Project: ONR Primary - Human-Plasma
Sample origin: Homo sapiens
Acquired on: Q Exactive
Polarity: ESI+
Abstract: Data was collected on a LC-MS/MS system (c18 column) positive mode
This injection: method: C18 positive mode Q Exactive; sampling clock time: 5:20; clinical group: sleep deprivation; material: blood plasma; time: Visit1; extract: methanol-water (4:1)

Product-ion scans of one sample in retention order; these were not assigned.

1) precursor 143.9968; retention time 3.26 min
(56.9652, 3%)
(60.9581, 6%)
(78.9972, 3%)
(79.0181, 12%)
(84.9597, 96%)
(88.0230, 10%)
(97.0075, 27%)
(102.9701, 24%)
(120.0235, 71%)
(120.9808, 9%)
(121.9659, 5%)
(122.0191, 100%)

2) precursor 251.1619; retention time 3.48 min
(108.9830, 5%)
(220.1336, 6%)
(229.0745, 12%)
(251.1614, 100%)

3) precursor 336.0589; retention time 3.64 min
(93.8961, 14%)
(157.8448, 15%)
(194.9009, 16%)
(216.0820, 13%)
(318.2058, 25%)
(336.0624, 100%)

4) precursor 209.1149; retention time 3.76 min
(66.0717, 4%)
(84.9598, 100%)
(85.9631, 9%)
(93.0698, 5%)
(102.9704, 27%)
(131.0866, 5%)
(143.9970, 31%)
(149.0598, 22%)
(173.1331, 8%)
(191.9344, 6%)
(197.1011, 6%)
(209.1154, 12%)

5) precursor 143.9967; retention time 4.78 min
(56.9652, 8%)
(60.9581, 11%)
(62.9294, 20%)
(70.0128, 8%)
(78.9971, 3%)
(79.0180, 53%)
(84.9597, 66%)
(88.0231, 41%)
(97.0075, 17%)
(102.9702, 14%)
(103.9555, 10%)
(120.0235, 33%)
(120.9646, 9%)
(120.9807, 8%)
(121.9660, 100%)
(122.0191, 89%)
(134.0124, 2%)
(138.9918, 2%)

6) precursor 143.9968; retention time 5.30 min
(56.9651, 13%)
(60.9580, 13%)
(62.9294, 17%)
(70.0127, 7%)
(79.0180, 100%)
(84.9597, 70%)
(88.0231, 65%)
(97.0075, 13%)
(102.9700, 19%)
(103.9554, 11%)
(120.0233, 22%)
(120.9646, 11%)
(120.9809, 4%)
(121.9660, 94%)
(122.0191, 72%)

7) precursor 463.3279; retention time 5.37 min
(70.9594, 78%)
(97.1010, 90%)
(145.0474, 85%)
(188.8625, 99%)
(394.7578, 100%)

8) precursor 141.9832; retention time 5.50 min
(56.9426, 2%)
(56.9651, 9%)
(58.9609, 9%)
(59.9306, 21%)
(60.9582, 15%)
(70.0128, 3%)
(72.9373, 20%)
(75.0999, 3%)
(79.0179, 40%)
(88.0231, 33%)
(90.9476, 9%)
(100.9569, 8%)
(108.9579, 3%)
(113.9633, 15%)
(118.9431, 2%)
(118.9673, 100%)
(120.0236, 20%)
(131.9739, 8%)

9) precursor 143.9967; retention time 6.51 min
(56.9652, 13%)
(60.9580, 9%)
(62.9295, 17%)
(70.0126, 16%)
(79.0180, 100%)
(84.9597, 33%)
(88.0231, 70%)
(97.0077, 2%)
(97.0280, 4%)
(102.9701, 8%)
(103.9554, 8%)
(120.0230, 3%)
(120.9649, 7%)
(120.9803, 3%)
(121.9659, 85%)
(122.0193, 19%)

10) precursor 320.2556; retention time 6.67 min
(51.0254, 5%)
(76.0849, 6%)
(103.0670, 5%)
(151.8452, 6%)
(320.2562, 100%)

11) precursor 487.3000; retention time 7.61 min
(57.0703, 37%)
(263.0468, 41%)
(319.0744, 3%)
(319.1091, 58%)
(375.1719, 100%)
(376.1753, 10%)
(431.2357, 15%)
(451.3032, 26%)
(452.3028, 3%)

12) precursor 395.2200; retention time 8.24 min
(116.9717, 26%)
(116.9843, 22%)
(131.0002, 20%)
(145.0157, 21%)
(158.9942, 23%)
(170.9949, 18%)
(173.0105, 50%)
(174.9899, 52%)
(177.0054, 38%)
(185.0107, 15%)
(187.0269, 16%)
(189.0055, 63%)
(203.0210, 17%)
(209.0834, 16%)
(313.1656, 28%)
(330.1788, 25%)
(331.1772, 100%)
(349.1887, 53%)

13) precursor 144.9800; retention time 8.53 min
(62.9294, 20%)
(103.9554, 10%)
(120.9647, 2%)
(121.9661, 100%)
(144.9827, 3%)

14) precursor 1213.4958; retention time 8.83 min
(121.1041, 5%)
(144.9941, 6%)
(203.2589, 6%)
(227.1126, 6%)
(240.2644, 7%)
(253.2865, 7%)
(309.1200, 44%)
(331.1022, 100%)
(332.1035, 7%)
(343.1019, 29%)
(383.9584, 6%)
(690.9964, 8%)
(697.3762, 6%)
(930.9745, 8%)
(1015.7961, 8%)

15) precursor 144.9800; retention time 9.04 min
(62.9294, 20%)
(103.9555, 11%)
(120.9648, 4%)
(121.9661, 100%)
(144.9823, 5%)

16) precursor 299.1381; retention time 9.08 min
(106.8570, 7%)
(136.1470, 7%)
(190.7798, 7%)
(242.2008, 7%)
(271.1440, 16%)
(299.1384, 100%)

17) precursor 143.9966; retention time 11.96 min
(56.9652, 17%)
(60.9580, 10%)
(61.9281, 5%)
(62.9294, 19%)
(70.0128, 13%)
(79.0180, 97%)
(84.9597, 55%)
(88.0231, 67%)
(97.0074, 5%)
(102.9702, 14%)
(103.9555, 10%)
(116.9716, 5%)
(119.9677, 4%)
(120.0234, 8%)
(120.9647, 30%)
(120.9799, 6%)
(121.9660, 100%)
(122.0190, 28%)

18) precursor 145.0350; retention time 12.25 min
(62.9293, 5%)
(84.9597, 13%)
(97.0075, 10%)
(102.9702, 3%)
(121.9660, 26%)
(122.0191, 100%)
(123.0226, 2%)
